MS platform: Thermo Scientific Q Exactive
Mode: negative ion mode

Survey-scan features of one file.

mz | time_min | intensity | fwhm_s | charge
219.105 | 2.99 | 7.7e4 | 5 | -
139.007 | 2.99 | 4.6e4 | 6 | -
154.014 | 3.00 | 3.0e5 | 20 | -
311.150 | 3.02 | 6.8e4 | 5 | -
100.004 | 3.02 | 4.8e4 | 8 | -
885.548 | 3.04 | 5.2e4 | 6 | 1
514.283 | 3.04 | 5.1e4 | 7 | 1
115.076 | 3.06 | 2.8e5 | 38 | 1
139.015 | 3.06 | 4.3e4 | 16 | -
157.997 | 3.07 | 2.1e5 | 3 | -
766.538 | 3.07 | 1.5e5 | 4 | 1
108.045 | 3.07 | 6.9e4 | 8 | -
790.538 | 3.07 | 4.9e4 | 4 | 1
94.951 | 3.08 | 5.1e4 | 4 | -
762.507 | 3.08 | 4.7e4 | 4 | 1
174.056 | 3.09 | 4.0e5 | 6 | 1
158.124 | 3.09 | 3.1e5 | 4 | 1
248.080 | 3.10 | 1.5e5 | 12 | 2
251.013 | 3.10 | 1.1e5 | 13 | 1
181.077 | 3.10 | 6.7e4 | 4 | -
157.998 | 3.11 | 2.7e5 | 11 | 1
242.176 | 3.11 | 9.5e4 | 4 | -
71.013 | 3.11 | 6.6e4 | 10 | -
167.061 | 3.11 | 6.4e4 | 4 | -
166.050 | 3.11 | 5.7e4 | 9 | -
120.056 | 3.11 | 5.4e4 | 5 | -
134.894 | 3.12 | 1.3e5 | 5 | -
92.025 | 3.12 | 1.2e5 | 6 | -
84.020 | 3.12 | 7.1e4 | 5 | -
117.055 | 3.12 | 4.0e4 | 11 | -
136.891 | 3.12 | 3.8e4 | 5 | -
87.045 | 3.13 | 3.1e5 | 47 | -
172.040 | 3.13 | 2.1e5 | 5 | 1
137.024 | 3.13 | 1.5e5 | 6 | -
241.073 | 3.13 | 1.1e5 | 5 | -
149.024 | 3.13 | 9.8e4 | 8 | -
222.052 | 3.13 | 7.2e4 | 4 | -
235.181 | 3.13 | 5.4e4 | 5 | -
842.554 | 3.13 | 4.5e4 | 5 | -
170.082 | 3.13 | 4.4e4 | 8 | -
208.934 | 3.14 | 2.9e5 | 6 | -
149.001 | 3.14 | 2.3e5 | 4 | -
85.029 | 3.14 | 1.6e5 | 11 | -
93.034 | 3.14 | 1.3e5 | 9 | -
239.032 | 3.14 | 9.9e4 | 5 | -
210.931 | 3.14 | 9.8e4 | 6 | -
868.606 | 3.14 | 7.7e4 | 5 | 1
250.981 | 3.14 | 7.6e4 | 5 | -
840.575 | 3.14 | 6.6e4 | 5 | 1
286.912 | 3.14 | 6.3e4 | 7 | -
242.007 | 3.14 | 6.3e4 | 5 | -
870.585 | 3.14 | 4.4e4 | 5 | -
96.969 | 3.14 | 4.0e4 | 7 | -
158.124 | 3.15 | 3.3e5 | 9 | -
91.022 | 3.15 | 8.8e4 | 6 | -
167.020 | 3.15 | 7.9e4 | 6 | -
242.103 | 3.15 | 6.6e4 | 9 | -
237.950 | 3.15 | 4.4e4 | 28 | -
125.900 | 3.16 | 1.9e5 | 15 | -
224.165 | 3.16 | 1.7e5 | 8 | 1
135.031 | 3.16 | 5.1e4 | 21 | -
194.905 | 3.17 | 1.4e5 | 34 | -
125.899 | 3.17 | 1.2e5 | 15 | -
236.953 | 3.17 | 8.3e4 | 33 | -
127.897 | 3.18 | 6.2e4 | 11 | -
96.977 | 3.19 | 1.7e5 | 33 | -
173.957 | 3.19 | 1.4e5 | 18 | -
105.989 | 3.20 | 3.6e5 | 31 | -
156.991 | 3.20 | 6.5e4 | 31 | -
196.994 | 3.21 | 4.0e5 | 25 | -
278.000 | 3.21 | 2.4e5 | 18 | -
313.931 | 3.21 | 2.2e5 | 14 | -
116.071 | 3.21 | 1.2e5 | 42 | -
181.009 | 3.21 | 1.1e5 | 15 | -
94.951 | 3.21 | 7.7e4 | 12 | -
113.022 | 3.21 | 5.7e4 | 13 | -
204.970 | 3.21 | 4.8e4 | 14 | -
355.978 | 3.21 | 4.0e4 | 13 | -
134.047 | 3.22 | 3.2e5 | 23 | -
99.006 | 3.22 | 2.7e5 | 19 | -
232.979 | 3.22 | 1.8e5 | 18 | -
166.983 | 3.22 | 1.6e5 | 22 | -
320.047 | 3.22 | 6.9e4 | 13 | -
100.985 | 3.22 | 5.5e4 | 23 | -
176.983 | 3.22 | 5.1e4 | 19 | -
146.908 | 3.24 | 2.0e5 | 29 | -
148.906 | 3.24 | 1.0e5 | 11 | -
178.983 | 3.24 | 4.2e4 | 19 | -
156.944 | 3.24 | 4.0e4 | 21 | -
227.005 | 3.24 | 4.0e4 | 18 | -
188.939 | 3.24 | 3.8e4 | 15 | -
232.924 | 3.25 | 1.4e5 | 16 | -
254.961 | 3.25 | 7.3e4 | 21 | -
111.020 | 3.25 | 5.9e4 | 44 | -
149.944 | 3.25 | 5.1e4 | 24 | -
147.946 | 3.26 | 1.1e5 | 22 | -
95.010 | 3.26 | 7.5e4 | 4 | -
221.030 | 3.26 | 7.0e4 | 17 | -
180.041 | 3.26 | 3.8e4 | 48 | -
158.124 | 3.27 | 3.1e5 | 4 | -
72.009 | 3.28 | 6.5e4 | 35 | -
215.837 | 3.28 | 6.2e4 | 22 | -
119.035 | 3.29 | 5.2e4 | 7 | -
80.893 | 3.29 | 4.8e4 | 8 | -
174.954 | 3.30 | 9.3e4 | 21 | -
155.947 | 3.30 | 7.3e4 | 19 | -
188.035 | 3.30 | 7.1e4 | 33 | -
310.902 | 3.30 | 6.5e4 | 13 | 1
194.939 | 3.30 | 6.1e4 | 24 | -
336.978 | 3.31 | 4.2e4 | 20 | -
94.951 | 3.32 | 7.3e4 | 23 | -
163.896 | 3.33 | 7.8e4 | 24 | -
305.023 | 3.34 | 5.4e4 | 11 | -
186.973 | 3.34 | 5.4e4 | 16 | -
169.017 | 3.35 | 6.8e4 | 27 | -
71.013 | 3.35 | 4.4e4 | 7 | -
169.849 | 3.36 | 4.0e5 | 19 | -
330.861 | 3.36 | 2.1e5 | 17 | 1
294.931 | 3.36 | 1.7e5 | 21 | -
171.847 | 3.36 | 1.3e5 | 17 | -
165.894 | 3.36 | 8.1e4 | 24 | -
158.082 | 3.36 | 4.0e4 | 10 | -
197.993 | 3.36 | 4.0e4 | 18 | -
340.924 | 3.36 | 3.8e4 | 26 | -
108.996 | 3.37 | 3.2e5 | 26 | -
167.851 | 3.37 | 2.8e5 | 18 | -
224.762 | 3.37 | 1.4e5 | 19 | -
184.822 | 3.37 | 4.8e4 | 15 | -
95.010 | 3.38 | 7.2e4 | 7 | -
256.879 | 3.38 | 5.3e4 | 14 | -
156.065 | 3.39 | 7.3e4 | 29 | -
180.827 | 3.39 | 4.6e4 | 16 | -
296.929 | 3.40 | 1.8e5 | 19 | -
157.053 | 3.40 | 1.0e5 | 10 | -
220.766 | 3.40 | 7.7e4 | 18 | -
270.751 | 3.40 | 4.6e4 | 21 | -
222.764 | 3.41 | 1.9e5 | 19 | -
303.681 | 3.41 | 1.7e5 | 14 | -
301.683 | 3.41 | 1.3e5 | 15 | -
253.883 | 3.41 | 7.2e4 | 17 | -
119.035 | 3.41 | 4.2e4 | 4 | -
182.824 | 3.42 | 8.2e4 | 17 | -
80.893 | 3.42 | 5.3e4 | 10 | -
121.004 | 3.42 | 4.2e4 | 198 | -
299.685 | 3.42 | 4.0e4 | 12 | -
257.733 | 3.43 | 7.6e4 | 20 | -
255.881 | 3.43 | 6.6e4 | 18 | -
78.941 | 3.43 | 5.3e4 | 10 | -
305.679 | 3.44 | 8.1e4 | 15 | -
190.087 | 3.46 | 3.1e5 | 19 | -
157.053 | 3.46 | 1.3e5 | 8 | -
90.010 | 3.46 | 3.8e4 | 224 | -
134.047 | 3.48 | 2.3e5 | 4 | -
143.989 | 3.48 | 1.4e5 | 5 | -
218.082 | 3.48 | 7.5e4 | 25 | -
158.038 | 3.48 | 7.0e4 | 17 | -
159.058 | 3.49 | 2.1e5 | 19 | -
160.065 | 3.49 | 1.2e5 | 25 | 1
259.731 | 3.49 | 5.8e4 | 20 | -
158.084 | 3.49 | 4.4e4 | 2 | -
191.090 | 3.49 | 4.2e4 | 19 | -
91.055 | 3.49 | 4.0e4 | 18 | -
169.077 | 3.50 | 5.8e4 | 27 | -
169.040 | 3.51 | 9.5e4 | 32 | -
285.271 | 3.51 | 6.1e4 | 14 | -
115.003 | 3.51 | 3.8e4 | 30 | -
176.071 | 3.52 | 2.6e5 | 28 | -
132.045 | 3.52 | 1.3e5 | 30 | -
159.001 | 3.52 | 7.5e4 | 5 | -
157.077 | 3.52 | 4.4e4 | 18 | -
143.991 | 3.53 | 1.1e5 | 4 | -
145.042 | 3.54 | 6.5e4 | 21 | -
146.049 | 3.54 | 3.9e4 | 21 | -
148.906 | 3.55 | 5.9e4 | 10 | -
281.248 | 3.56 | 1.3e5 | 20 | -
257.239 | 3.56 | 9.8e4 | 2 | -
95.010 | 3.56 | 5.4e4 | 11 | -
160.067 | 3.57 | 3.3e5 | 26 | -
105.960 | 3.57 | 5.6e4 | 185 | -
157.053 | 3.59 | 1.2e5 | 7 | -
156.045 | 3.59 | 8.5e4 | 24 | -
255.101 | 3.60 | 9.0e4 | 5 | -
309.170 | 3.60 | 5.3e4 | 16 | -
279.232 | 3.60 | 4.4e4 | 12 | -
140.919 | 3.61 | 2.1e5 | 5 | -
361.064 | 3.61 | 7.5e4 | 16 | -
130.931 | 3.61 | 4.9e4 | 33 | -
116.050 | 3.61 | 4.6e4 | 25 | -
87.045 | 3.63 | 1.6e5 | 4 | -
146.061 | 3.63 | 1.1e5 | 18 | -
188.905 | 3.63 | 5.9e4 | 80 | -
255.103 | 3.64 | 1.1e5 | 7 | -
447.134 | 3.65 | 1.8e5 | 11 | -
144.101 | 3.65 | 1.7e5 | 11 | 1
255.364 | 3.65 | 1.1e5 | 5 | -
414.301 | 3.65 | 8.3e4 | 11 | 1
269.248 | 3.65 | 6.9e4 | 16 | 1
225.139 | 3.66 | 4.5e4 | 25 | -
144.100 | 3.68 | 1.6e5 | 4 | 1
157.053 | 3.68 | 8.4e4 | 12 | -
95.010 | 3.68 | 4.3e4 | 4 | -
93.009 | 3.68 | 3.8e4 | 198 | -
221.082 | 3.69 | 7.8e4 | 10 | -
315.254 | 3.69 | 5.8e4 | 12 | -
448.137 | 3.69 | 3.9e4 | 11 | -
143.990 | 3.71 | 1.6e5 | 6 | -
248.997 | 3.73 | 1.5e5 | 12 | -
154.014 | 3.74 | 4.0e4 | 20 | -
120.045 | 3.75 | 8.9e4 | 30 | -
158.125 | 3.77 | 3.0e5 | 5 | -
143.991 | 3.77 | 1.0e5 | 4 | -
92.050 | 3.78 | 1.8e5 | 12 | 1
211.036 | 3.78 | 9.0e4 | 17 | -
295.182 | 3.78 | 4.7e4 | 6 | -
144.101 | 3.79 | 9.9e4 | 10 | -
158.124 | 3.80 | 3.3e5 | 6 | -
143.990 | 3.80 | 5.7e4 | 13 | -
293.335 | 3.80 | 3.9e4 | 10 | -
236.105 | 3.81 | 3.0e5 | 16 | -
356.171 | 3.81 | 2.8e5 | 16 | 1
241.217 | 3.82 | 1.3e5 | 16 | 1
94.951 | 3.82 | 4.0e4 | 3 | -
157.996 | 3.83 | 1.2e5 | 4 | -
181.941 | 3.83 | 4.0e4 | 10 | -
237.108 | 3.84 | 3.9e4 | 16 | -
264.008 | 3.87 | 1.5e5 | 20 | -
157.999 | 3.87 | 1.0e5 | 9 | -
158.125 | 3.89 | 1.1e5 | 2 | -
181.077 | 3.91 | 1.6e5 | 18 | 1
158.123 | 3.94 | 1.9e5 | 17 | 1
158.125 | 3.96 | 1.5e5 | 2 | 1
158.125 | 4.05 | 2.1e5 | 7 | -
418.325 | 4.07 | 6.5e4 | 37 | -
161.108 | 4.07 | 4.8e4 | 64 | -
167.061 | 4.10 | 3.7e5 | 11 | 1
258.921 | 4.10 | 1.5e5 | 52 | -
155.027 | 4.10 | 1.5e5 | 210 | -
221.104 | 4.10 | 1.3e5 | 56 | -
339.927 | 4.10 | 7.7e4 | 12 | -
282.073 | 4.10 | 7.6e4 | 16 | -
186.077 | 4.10 | 5.8e4 | 20 | -
200.119 | 4.10 | 5.6e4 | 183 | -
157.024 | 4.10 | 4.2e4 | 191 | -
146.966 | 4.12 | 3.5e5 | 16 | -
118.030 | 4.12 | 2.2e5 | 26 | -
101.981 | 4.12 | 3.8e4 | 12 | -
401.087 | 4.14 | 1.3e5 | 10 | 1
107.050 | 4.14 | 1.3e5 | 20 | -
249.088 | 4.14 | 1.1e5 | 10 | -
167.019 | 4.14 | 6.7e4 | 10 | -
205.159 | 4.14 | 5.8e4 | 55 | -
134.973 | 4.14 | 4.7e4 | 12 | -
159.009 | 4.14 | 4.2e4 | 10 | -
90.035 | 4.14 | 4.1e4 | 20 | -
179.035 | 4.17 | 3.2e5 | 18 | 1
297.243 | 4.17 | 1.7e5 | 16 | -
165.040 | 4.17 | 1.5e5 | 17 | -
137.986 | 4.17 | 1.3e5 | 20 | 1
143.061 | 4.17 | 1.2e5 | 17 | -
198.954 | 4.17 | 1.2e5 | 19 | -
105.979 | 4.17 | 9.1e4 | 15 | -
81.046 | 4.17 | 8.4e4 | 50 | -
145.087 | 4.17 | 7.3e4 | 16 | -
365.117 | 4.17 | 6.9e4 | 13 | -
105.046 | 4.17 | 6.6e4 | 141 | -
301.119 | 4.17 | 5.9e4 | 13 | -
124.984 | 4.17 | 5.6e4 | 13 | -
214.108 | 4.17 | 5.0e4 | 10 | -
313.078 | 4.17 | 4.8e4 | 19 | -
327.181 | 4.17 | 4.3e4 | 16 | -
226.995 | 4.17 | 4.1e4 | 12 | -
269.212 | 4.19 | 3.5e5 | 7 | -
203.082 | 4.19 | 3.5e5 | 10 | 1
183.066 | 4.19 | 2.9e5 | 23 | 1
132.082 | 4.19 | 2.8e5 | 10 | -
185.154 | 4.19 | 2.3e5 | 12 | 1
176.071 | 4.19 | 2.0e5 | 13 | -
221.154 | 4.19 | 1.9e5 | 16 | -
147.012 | 4.19 | 1.9e5 | 13 | -
512.268 | 4.19 | 1.5e5 | 9 | -
108.045 | 4.19 | 1.5e5 | 10 | -
98.949 | 4.19 | 9.9e4 | 23 | -
205.062 | 4.19 | 9.8e4 | 12 | -
352.213 | 4.19 | 8.9e4 | 17 | -
232.979 | 4.19 | 8.5e4 | 13 | -
293.016 | 4.19 | 7.9e4 | 12 | -
331.267 | 4.19 | 7.8e4 | 13 | -
220.147 | 4.19 | 7.6e4 | 16 | -
235.121 | 4.19 | 6.4e4 | 14 | -
291.114 | 4.19 | 6.3e4 | 10 | -
136.991 | 4.19 | 6.2e4 | 99 | -
78.986 | 4.19 | 5.9e4 | 9 | -
123.045 | 4.19 | 4.8e4 | 14 | -
136.026 | 4.19 | 4.6e4 | 14 | -
351.221 | 4.19 | 3.9e4 | 6 | -
80.917 | 4.22 | 3.7e5 | 16 | -
166.051 | 4.22 | 3.4e5 | 10 | -
78.919 | 4.22 | 3.1e5 | 16 | -
181.017 | 4.22 | 2.4e5 | 16 | -
135.945 | 4.22 | 2.1e5 | 12 | -
191.979 | 4.22 | 1.3e5 | 9 | -
167.020 | 4.22 | 1.0e5 | 6 | -
287.103 | 4.22 | 9.7e4 | 7 | -
168.030 | 4.22 | 8.4e4 | 16 | -
137.940 | 4.22 | 7.5e4 | 12 | -
152.046 | 4.22 | 7.2e4 | 10 | -
180.030 | 4.22 | 6.4e4 | 14 | -
209.154 | 4.22 | 5.9e4 | 10 | -
113.024 | 4.22 | 5.6e4 | 16 | -
309.170 | 4.22 | 5.6e4 | 17 | -
138.056 | 4.22 | 5.5e4 | 9 | -
209.067 | 4.22 | 4.4e4 | 9 | -
295.183 | 4.22 | 4.4e4 | 13 | -
295.227 | 4.22 | 4.4e4 | 10 | -
145.050 | 4.22 | 4.4e4 | 31 | -
325.184 | 4.22 | 4.1e4 | 13 | -
253.087 | 4.22 | 4.1e4 | 6 | -
112.999 | 4.22 | 4.1e4 | 13 | -
131.037 | 4.24 | 4.0e5 | 7 | -
173.072 | 4.24 | 3.3e5 | 9 | -
131.069 | 4.24 | 3.3e5 | 7 | -
299.259 | 4.24 | 2.6e5 | 6 | -
118.066 | 4.24 | 2.5e5 | 10 | -
92.050 | 4.24 | 2.4e5 | 7 | -
165.055 | 4.24 | 2.3e5 | 7 | -
116.928 | 4.24 | 2.3e5 | 42 | -
281.041 | 4.24 | 2.1e5 | 6 | -
187.054 | 4.24 | 1.7e5 | 7 | -
151.040 | 4.24 | 1.6e5 | 20 | -
145.053 | 4.24 | 1.6e5 | 4 | -
99.009 | 4.24 | 1.6e5 | 14 | -
240.028 | 4.24 | 1.5e5 | 6 | -
253.144 | 4.24 | 1.4e5 | 7 | -
330.919 | 4.24 | 1.3e5 | 7 | -
156.001 | 4.24 | 1.3e5 | 105 | -
196.025 | 4.24 | 1.2e5 | 13 | -
119.947 | 4.24 | 1.1e5 | 10 | -
156.066 | 4.24 | 1.0e5 | 6 | -
108.021 | 4.24 | 1.0e5 | 16 | -
391.288 | 4.24 | 9.8e4 | 14 | -
331.149 | 4.24 | 9.7e4 | 6 | -
160.043 | 4.24 | 9.0e4 | 6 | -
84.009 | 4.24 | 8.4e4 | 9 | -
227.165 | 4.24 | 8.2e4 | 6 | -
150.002 | 4.24 | 8.1e4 | 28 | -
158.028 | 4.24 | 8.1e4 | 7 | -
241.181 | 4.24 | 7.9e4 | 6 | -
312.908 | 4.24 | 7.8e4 | 12 | -
156.045 | 4.24 | 7.1e4 | 7 | -
122.976 | 4.24 | 7.0e4 | 22 | -
191.107 | 4.24 | 7.0e4 | 25 | -
200.093 | 4.24 | 5.8e4 | 6 | -
114.019 | 4.24 | 5.4e4 | 51 | -
276.978 | 4.24 | 5.4e4 | 7 | -
213.015 | 4.24 | 5.1e4 | 21 | -
103.040 | 4.24 | 4.6e4 | 96 | -
227.041 | 4.24 | 4.5e4 | 7 | -
120.056 | 4.24 | 4.4e4 | 54 | -
183.139 | 4.24 | 4.4e4 | 6 | -
311.168 | 4.24 | 4.0e4 | 13 | -
221.121 | 4.24 | 3.9e4 | 13 | -
183.102 | 4.24 | 3.8e4 | 26 | -
79.957 | 4.24 | 3.8e4 | 10 | -
188.035 | 4.26 | 3.6e5 | 7 | -
93.034 | 4.26 | 3.1e5 | 9 | -
329.152 | 4.26 | 3.0e5 | 7 | -
255.171 | 4.26 | 3.0e5 | 6 | -
155.082 | 4.26 | 2.7e5 | 6 | -
128.071 | 4.26 | 2.7e5 | 7 | -
271.228 | 4.26 | 2.5e5 | 6 | -
92.928 | 4.26 | 2.2e5 | 6 | -
183.041 | 4.26 | 2.2e5 | 9 | -
162.019 | 4.26 | 2.1e5 | 25 | -
233.002 | 4.26 | 2.1e5 | 6 | -
149.024 | 4.26 | 2.1e5 | 14 | -
165.019 | 4.26 | 2.0e5 | 96 | -
349.086 | 4.26 | 2.0e5 | 6 | -
345.087 | 4.26 | 1.9e5 | 7 | -
256.019 | 4.26 | 1.8e5 | 6 | -
255.054 | 4.26 | 1.6e5 | 7 | -
189.067 | 4.26 | 1.5e5 | 12 | -
199.134 | 4.26 | 1.4e5 | 6 | -
217.042 | 4.26 | 1.3e5 | 4 | -
161.035 | 4.26 | 1.2e5 | 14 | -
185.035 | 4.26 | 1.2e5 | 7 | -
167.035 | 4.26 | 1.2e5 | 16 | -
94.925 | 4.26 | 1.2e5 | 6 | -
131.050 | 4.26 | 1.1e5 | 6 | -
213.149 | 4.26 | 1.1e5 | 6 | -
155.108 | 4.26 | 9.9e4 | 10 | -
203.046 | 4.26 | 8.7e4 | 7 | -
88.004 | 4.26 | 7.3e4 | 16 | -
173.004 | 4.26 | 7.0e4 | 7 | -
201.113 | 4.26 | 6.9e4 | 7 | -
169.833 | 4.26 | 6.9e4 | 6 | -
96.970 | 4.26 | 6.9e4 | 10 | -
311.223 | 4.26 | 6.9e4 | 6 | -
185.082 | 4.26 | 6.8e4 | 13 | -
163.015 | 4.26 | 6.6e4 | 7 | -
192.030 | 4.26 | 6.4e4 | 9 | -
